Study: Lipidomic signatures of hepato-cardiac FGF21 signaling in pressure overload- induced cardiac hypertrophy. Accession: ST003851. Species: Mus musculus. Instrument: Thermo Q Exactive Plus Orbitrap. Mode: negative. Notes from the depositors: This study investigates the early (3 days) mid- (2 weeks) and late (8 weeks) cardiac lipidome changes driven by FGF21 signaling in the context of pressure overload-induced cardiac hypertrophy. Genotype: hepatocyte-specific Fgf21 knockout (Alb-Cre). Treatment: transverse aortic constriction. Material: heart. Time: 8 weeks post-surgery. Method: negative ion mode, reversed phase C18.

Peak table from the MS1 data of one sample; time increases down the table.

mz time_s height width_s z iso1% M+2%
272.959 39 6.2e5 6 - - -
159.978 39 4.6e5 12 1 13 -
265.148 43 5.7e5 5 - - -
309.171 44 1.2e6 4 1 17 -
293.176 45 5.1e7 4 1 19 1
236.105 45 1.2e7 4 1 13 -
221.154 45 6.9e6 4 1 17 -
200.858 45 3.3e6 37 - - -
297.153 45 3.2e6 4 1 21 5
195.138 45 2.3e6 4 1 12 -
409.096 45 1.1e6 4 - - -
393.102 45 1.0e6 3 - - -
220.146 45 1.0e6 3 - - -
431.184 45 5.1e5 3 - - -
239.128 46 2.2e6 4 1 14 -
160.891 47 6.4e5 9 - - -
156.894 47 5.7e5 13 - - -
309.175 47 4.3e5 4 1 13 -
199.850 48 8.9e5 10 - - -
243.824 48 6.4e5 37 - - -
336.856 48 5.3e5 36 1 14 -
242.823 48 4.2e5 36 - - -
311.169 49 4.3e6 4 1 17 5
244.823 49 7.1e5 37 - - -
240.825 49 5.8e5 37 - - -
184.889 49 4.1e5 4 - - -
246.824 50 9.5e5 37 - - -
325.185 54 4.0e6 5 1 19 5
508.268 56 1.2e7 6 1 23 4
612.331 56 9.4e6 5 1 34 6
524.278 57 7.7e6 5 1 28 4
162.892 57 8.5e5 18 - - -
588.331 58 2.3e6 5 1 32 6
552.274 59 9.2e5 4 1 30 -
500.279 60 7.6e5 4 1 29 -
339.200 60 2.5e6 6 1 19 4
564.331 62 8.5e6 8 1 28 4
476.278 62 5.4e5 6 1 27 -
243.899 62 5.9e5 23 - - -
279.233 62 4.1e5 4 1 26 -
199.850 63 7.4e5 16 - - -
160.891 64 5.7e5 16 - - -
590.347 64 4.8e5 7 1 31 -
244.897 66 4.7e5 24 - - -
464.278 68 2.7e7 4 1 21 2
473.283 72 7.9e5 5 1 31 -
540.330 73 6.1e7 5 1 27 4
480.310 73 1.7e6 5 1 23 -
1035.664 73 9.6e5 4 1 66 16
859.588 73 4.5e5 5 1 54 18
654.309 73 4.5e5 5 1 38 -
452.279 76 2.4e6 3 1 21 3
566.347 77 3.8e6 4 1 28 5
478.294 81 5.6e5 5 1 21 -
246.824 84 8.2e5 26 - - -
201.858 84 5.5e5 26 - - -
240.825 84 5.2e5 26 - - -
336.856 84 5.1e5 24 - - -
554.347 86 2.2e6 5 1 25 5
436.284 87 8.8e5 5 1 22 -
244.897 90 7.0e5 25 - - -
244.823 90 6.1e5 25 - - -
243.824 90 5.7e5 26 - - -
462.300 92 4.2e5 4 1 26 -
188.887 98 4.2e5 30 - - -
243.899 99 9.3e5 26 - - -
568.362 102 4.2e7 5 1 29 5
508.341 102 9.6e5 5 1 24 -
1091.726 102 5.5e5 4 1 71 20
480.310 107 4.5e6 4 1 24 3
199.850 115 1.0e6 58 - - -
582.378 123 6.0e5 6 1 33 -
914.542 123 4.2e5 16 1 51 17
464.315 124 7.9e5 5 1 28 -
379.159 127 4.1e5 4 1 16 -
465.305 146 5.5e5 5 1 31 -
596.394 148 9.4e5 6 1 27 5
187.888 155 4.4e5 83 - - -
441.204 158 4.3e5 5 1 26 -
358.178 161 5.8e5 4 1 11 -
355.159 162 5.2e5 5 1 12 -
201.858 167 1.4e6 8 1 5 -
156.894 167 5.1e5 76 - - -
200.858 168 6.3e6 8 - - -
158.974 168 4.2e6 6 1 3 3
535.181 168 3.4e6 5 1 21 39
242.906 168 3.4e6 8 1 3 5
473.221 168 2.5e6 5 - - -
532.182 168 2.4e6 5 - - -
533.180 168 2.3e6 5 - - -
529.183 168 2.1e6 5 - - -
457.227 168 2.0e6 5 - - -
534.182 168 1.7e6 5 - - -
199.850 168 1.6e6 8 - - -
325.185 168 1.5e6 138 1 18 4
531.181 168 1.3e6 5 - - -
258.901 168 9.6e5 7 - - -
150.888 168 9.3e5 5 - - -
243.906 168 7.9e5 7 1 6 -
216.853 168 6.4e5 8 - - -
198.864 168 6.1e5 7 - - -
217.878 168 5.3e5 34 - - -
159.974 168 4.5e5 8 - - -
381.174 168 4.4e5 4 - - -
854.520 183 7.3e5 11 - - -
199.850 188 7.0e5 12 - - -
198.903 190 8.4e5 101 - - -
156.894 193 4.6e5 14 - - -
882.551 199 1.7e6 13 1 55 16
199.850 200 7.8e5 8 - - -
865.504 202 4.9e6 4 1 55 17
245.895 202 1.3e6 88 - - -
834.551 202 4.8e5 9 1 50 -
156.894 204 4.8e5 11 - - -
794.499 206 1.1e6 8 1 49 12
407.248 207 3.5e6 3 1 15 7
156.894 210 4.9e5 4 - - -
199.850 212 8.6e5 9 - - -
841.503 212 6.6e5 4 1 52 14
187.888 214 4.2e5 37 - - -
820.514 216 6.1e5 14 - - -
867.519 216 5.2e5 5 1 55 19
243.899 217 3.3e6 88 - - -
244.897 217 2.1e6 102 - - -
248.826 217 4.2e5 188 - - -
246.824 218 1.1e6 124 - - -
199.850 218 9.9e5 6 - - -
243.824 218 7.3e5 124 - - -
240.825 218 7.0e5 188 - - -
217.878 218 4.9e5 34 - - -
242.823 218 4.2e5 124 - - -
817.504 218 3.6e6 4 1 49 13
334.856 218 4.2e5 124 - - -
778.504 225 6.9e5 10 1 47 12
245.824 225 4.1e5 124 - - -
190.887 227 6.7e5 160 - - -
336.856 231 6.0e5 188 - - -
199.850 235 7.3e5 10 - - -
769.503 238 8.6e5 5 1 42 13
896.546 242 6.5e5 6 1 58 20
199.850 247 7.9e5 9 - - -
187.888 247 4.4e5 30 - - -
910.583 248 1.1e6 13 1 57 20
156.894 248 5.5e5 44 - - -
184.889 249 4.9e5 45 - - -
204.940 249 4.2e5 12 - - -
872.546 252 3.4e6 6 1 53 15
808.493 254 5.7e5 5 1 51 12
857.519 256 5.7e5 5 1 48 15
187.888 258 4.2e5 5 - - -
822.530 258 2.2e6 11 - - -
819.519 258 9.8e5 5 1 45 13
199.850 261 8.8e5 15 - - -
244.823 261 7.4e5 124 - - -
784.493 265 6.8e6 5 1 47 11
922.562 265 4.1e6 5 1 58 18
844.514 265 8.0e5 6 1 53 14
848.546 268 2.2e6 7 1 52 15
190.887 272 6.3e5 21 - - -
798.530 272 4.4e5 13 1 51 18
822.530 273 3.6e6 6 1 51 -
156.894 273 4.9e5 13 - - -
881.520 274 1.3e6 6 1 54 18
199.850 274 7.2e5 20 - - -
769.503 276 5.0e5 6 1 41 13
824.546 278 4.1e6 6 1 47 14
834.509 280 2.0e6 6 1 53 15
745.551 281 2.2e6 6 1 41 12
898.562 282 3.0e6 6 1 61 19
859.588 282 4.5e5 19 - - -
760.493 284 8.6e5 6 1 40 12
810.509 284 5.9e5 6 1 59 14
771.519 284 4.3e5 6 1 54 15
848.546 286 5.7e6 11 1 53 13
924.577 288 9.5e5 7 1 61 18
201.858 289 4.1e5 10 - - -
734.478 290 7.9e5 6 1 50 -
857.519 291 2.8e6 5 1 52 14
798.530 291 5.1e5 8 1 52 14
161.884 294 4.8e5 33 - - -
793.503 295 5.1e5 7 1 56 -
190.887 296 8.2e5 40 - - -
204.939 296 8.0e5 11 - - -
156.893 296 7.5e5 6 - - -
188.887 296 6.9e5 150 - - -
202.939 296 5.4e5 60 - - -
187.888 296 4.9e5 77 - - -
201.940 296 4.4e5 88 - - -
198.941 296 4.2e5 69 - - -
874.561 297 8.0e7 6 1 55 16
160.891 297 8.3e5 231 - - -
814.540 297 7.8e5 6 1 47 16
768.498 297 7.3e5 5 1 64 -
164.894 297 5.0e5 20 - - -
988.538 297 4.2e5 8 1 75 17
760.493 299 4.0e6 7 1 46 11
883.534 299 1.4e6 7 1 51 19
810.508 299 1.5e6 7 1 52 16
833.519 302 1.2e6 5 1 44 12
774.530 303 1.0e6 8 1 47 12
848.546 304 1.3e6 8 1 51 -
836.525 305 5.2e5 6 1 57 13
733.551 308 9.6e5 7 1 46 11
243.899 308 8.9e5 9 - - -
859.535 309 1.6e6 7 1 47 11
836.545 310 5.4e6 6 1 49 13
242.906 310 5.7e5 10 - - -
200.858 311 1.2e6 13 - - -
246.824 311 5.3e5 14 - - -
820.514 312 3.0e6 8 1 51 13
935.438 314 6.6e5 10 1 52 -
786.509 316 7.3e7 7 1 49 13
886.434 316 3.0e6 5 1 57 18
964.389 316 8.9e5 5 1 41 49
962.389 316 6.9e5 5 1 77 -
180.858 316 5.8e5 8 - - -
961.389 316 5.5e5 5 - - -
850.561 318 1.0e7 8 1 54 15
900.577 318 8.9e5 8 1 55 15
824.546 319 2.6e6 7 1 48 13
800.545 320 2.2e6 21 1 45 12
846.530 320 1.4e6 8 1 52 -
736.493 320 5.9e5 6 1 51 10
876.577 323 2.7e6 7 1 55 16
760.493 323 7.8e5 6 1 51 -
763.561 324 4.8e5 7 1 41 -
862.561 324 1.5e6 10 1 55 16
200.858 325 1.2e6 7 - - -
718.482 325 5.8e5 7 1 48 12
242.906 325 5.4e5 8 - - -
745.504 326 1.2e7 7 1 44 9
243.899 326 6.9e5 7 - - -
858.566 330 1.0e6 8 1 50 12
748.493 330 9.7e5 7 1 47 16
190.887 331 6.4e5 3 - - -
826.562 332 2.3e7 9 1 51 13
871.535 332 4.9e5 6 1 50 12
190.887 333 6.4e5 12 - - -
812.546 333 6.2e5 8 1 50 13
156.894 333 5.2e5 5 - - -
158.081 334 4.6e5 25 - - -
744.498 336 5.3e5 7 - - -
812.525 338 3.9e6 7 1 50 14
156.894 338 5.6e5 5 - - -
762.509 339 7.4e6 7 1 48 12
246.824 339 6.9e5 12 - - -
242.906 339 5.9e5 12 - - -
244.823 339 4.8e5 12 - - -
243.824 339 4.6e5 12 - - -
843.593 339 4.2e5 41 - - -
736.493 340 9.1e5 6 1 43 12
200.858 341 1.3e6 12 - - -
859.588 341 5.1e5 48 1 69 40
240.825 341 4.4e5 11 - - -
199.850 341 4.3e5 12 - - -
243.899 343 7.9e5 12 - - -
774.509 343 2.3e6 9 1 47 12
244.897 343 4.4e5 11 - - -
788.525 344 4.5e6 6 1 52 12
788.545 345 1.2e6 6 1 48 10
838.561 345 4.7e5 11 1 50 11
204.939 348 6.1e5 42 - - -
201.940 349 4.1e5 49 - - -
747.566 351 9.9e6 8 1 42 10
806.526 351 7.3e5 11 - - -
202.939 351 6.1e5 25 - - -
729.616 351 5.3e5 33 1 74 -
850.561 351 2.0e8 9 1 53 15
790.540 351 2.0e6 9 1 50 15
159.883 351 8.5e5 9 1 14 -
186.887 351 6.7e5 7 - - -
158.885 351 6.7e5 11 - - -
840.533 351 5.0e5 9 1 51 29
216.879 351 4.6e5 9 - - -
162.892 353 2.3e6 11 - - -
160.891 353 1.9e6 10 - - -
190.887 353 1.8e6 10 - - -
159.892 353 1.7e6 10 - - -
156.893 353 1.6e6 11 - - -
187.888 353 1.3e6 10 - - -
164.894 353 1.0e6 10 - - -
161.893 353 1.0e6 10 - - -
192.889 353 1.0e6 11 - - -
161.884 353 9.9e5 10 - - -
158.892 353 9.6e5 10 - - -
184.889 353 9.6e5 10 - - -
222.877 353 7.7e5 10 - - -
219.878 353 6.2e5 9 - - -
163.886 353 5.3e5 6 - - -
157.884 353 4.1e5 9 - - -
738.508 354 9.6e6 6 1 45 11
909.550 354 5.2e6 7 1 50 19
804.519 354 5.1e6 11 1 51 -
188.886 354 1.2e6 10 - - -
220.877 354 7.5e5 9 - - -
189.888 354 6.3e5 13 - - -
155.886 354 5.6e5 12 - - -
964.537 354 5.5e5 11 1 63 29
160.885 354 4.4e5 10 - - -
770.513 355 4.1e7 6 1 50 14
870.438 355 2.1e6 5 1 51 -
563.227 355 1.6e6 5 - - -
560.228 355 1.1e6 5 - - -
557.229 355 1.0e6 5 - - -
867.551 355 1.0e6 9 1 40 14
886.433 355 9.7e5 6 1 60 -
501.268 355 7.3e5 5 - - -
565.230 355 5.7e5 5 - - -
838.434 355 4.8e5 5 - - -
834.530 355 4.8e5 8 - - -
830.535 357 1.9e6 8 1 56 11
948.394 357 4.2e5 4 - - -
750.529 360 9.7e5 7 1 42 12
204.939 362 5.8e5 7 - - -
876.577 363 1.8e7 9 1 55 16
156.894 363 6.1e5 4 - - -
744.498 363 4.1e5 7 - - -
156.894 367 4.7e5 8 - - -
200.858 368 4.4e5 3 - - -
159.893 368 5.0e5 5 - - -
773.582 369 1.3e6 8 1 48 11
859.588 369 4.2e5 22 1 55 19
834.530 370 2.2e7 8 1 52 16
200.858 370 6.3e5 5 - - -
158.081 370 4.3e5 27 - - -
180.858 372 4.1e5 11 - - -
776.545 373 1.7e6 9 1 45 11
732.498 373 7.8e5 7 1 46 12
892.535 377 2.6e6 15 1 63 -
790.701 378 4.1e5 13 - - -
902.592 379 5.2e5 8 1 66 19
885.550 380 6.6e7 6 1 51 16
826.561 380 4.7e7 9 1 49 13
985.475 380 6.2e5 5 - - -
766.539 380 5.1e5 8 1 55 -
762.508 380 1.5e8 9 1 48 12
938.389 381 1.1e6 9 - - -
862.433 382 6.0e6 9 1 54 15
940.389 382 1.5e6 11 1 41 48
821.535 382 1.3e6 6 1 43 18
939.390 382 1.1e6 9 - - -
937.389 382 9.3e5 10 - - -
911.566 383 1.5e6 7 1 54 18
934.390 383 6.5e5 10 1 60 82
746.514 385 9.9e5 6 - - -
758.514 385 4.7e5 10 1 42 -
852.576 387 1.7e7 10 1 52 15
720.498 387 1.3e6 7 1 59 19
180.858 388 4.7e5 14 - - -
818.535 388 4.6e5 18 1 52 -
888.449 390 4.2e6 8 1 63 19
864.576 390 1.1e6 8 1 48 13
964.405 390 8.8e5 8 1 96 -
960.405 390 6.1e5 8 1 51 63
937.454 390 4.1e5 9 1 45 19
788.524 391 9.1e7 8 1 50 13
749.582 391 1.2e6 8 1 41 9
963.405 391 8.6e5 8 - - -
966.405 392 1.1e6 8 1 47 36
861.550 393 9.3e6 6 1 52 13
847.444 393 1.5e6 6 1 64 22
747.519 395 3.9e7 7 1 44 11
834.566 395 2.4e7 7 1 51 15
878.592 395 7.0e5 10 - - -
805.570 395 1.8e6 9 1 19 -
802.561 396 6.7e7 10 1 48 13
742.540 396 7.9e5 9 - - -
879.596 397 4.3e5 10 1 47 -
752.550 398 3.3e6 8 1 50 15
810.529 398 1.5e6 10 1 50 14
160.891 398 5.3e5 15 - - -
204.940 398 4.8e5 31 - - -
159.893 398 4.7e5 18 - - -
836.545 402 6.9e5 10 - - -
156.894 404 4.8e5 10 - - -
722.514 404 1.1e6 7 1 51 16
159.893 404 5.3e5 7 - - -
814.540 406 1.6e6 8 1 52 15
864.577 406 7.2e6 8 1 51 14
848.545 406 6.8e6 9 1 51 -
860.582 406 2.4e6 9 1 53 16
761.582 406 1.4e6 8 1 45 11
828.577 409 2.3e7 10 1 48 14
738.509 409 1.4e7 7 1 47 11
797.535 410 4.6e5 8 1 50 18
162.892 413 8.1e5 36 - - -
850.562 413 4.8e5 16 - - -
764.544 414 8.9e5 6 1 37 11
786.530 415 8.2e5 13 1 46 -
159.893 416 5.2e5 16 - - -
156.894 416 4.8e5 16 - - -
836.582 417 9.8e6 9 1 50 13
764.525 419 1.9e7 9 1 46 12
776.524 419 1.9e6 8 1 47 12
878.593 420 6.2e5 9 1 57 19
158.974 423 1.9e6 125 - - -
852.577 425 3.6e6 10 1 51 16
887.566 425 2.8e6 8 1 49 15
862.597 425 1.1e6 9 1 54 15
790.540 426 1.5e6 9 1 56 16
